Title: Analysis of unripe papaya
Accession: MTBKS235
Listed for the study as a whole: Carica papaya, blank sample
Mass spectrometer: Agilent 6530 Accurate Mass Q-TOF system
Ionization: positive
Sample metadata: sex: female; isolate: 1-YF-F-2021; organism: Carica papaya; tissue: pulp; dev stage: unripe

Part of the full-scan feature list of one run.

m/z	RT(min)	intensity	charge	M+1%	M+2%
257.193	16.45	2.8e3	-	-	-
112.008	16.46	1.6e3	-	-	-
121.051	16.53	5.5e3	-	-	-
193.143	16.53	3.2e3	-	-	-
257.196	16.53	1.9e3	-	-	-
432.282	16.53	1.7e3	-	-	-
193.144	16.59	3.2e3	-	-	-
223.989	16.60	1.9e3	-	-	-
257.194	16.61	1.7e3	-	-	-
136.076	16.61	3.3e3	-	-	-
158.003	16.66	2.1e3	-	-	-
121.051	16.67	2.3e3	-	-	-
112.007	16.69	1.9e3	-	-	-
121.051	16.73	2.9e3	-	-	-
143.000	16.76	2.1e3	-	-	-
382.171	16.77	1.8e3	-	-	-
122.964	16.78	1.9e3	-	-	-
158.003	16.84	2.2e3	-	-	-
230.103	16.86	1.9e3	-	-	-
315.140	16.86	1.9e3	-	-	-
158.965	16.88	3.9e3	-	-	-
149.952	16.91	2.0e3	-	-	-
158.001	16.92	2.2e3	-	-	-
158.963	16.93	3.6e3	-	-	-
476.307	16.96	5.3e3	1	29	-
121.051	16.99	4.5e3	-	-	-
256.192	17.04	2.4e3	-	-	-
223.989	17.04	1.9e3	-	-	-
158.003	17.05	2.0e3	-	-	-
158.965	17.05	3.3e3	-	-	-
125.987	17.08	3.8e3	-	-	-
266.175	17.09	1.8e3	-	-	-
256.190	17.13	1.6e3	-	-	-
923.013	17.14	1.7e3	-	-	-
143.001	17.15	2.5e3	-	-	-
121.051	17.18	2.8e3	-	-	-
252.086	17.18	1.9e3	-	-	-
258.207	17.19	4.6e3	1	21	-
158.964	17.21	3.6e3	-	-	-
520.332	17.26	3.8e3	1	28	-
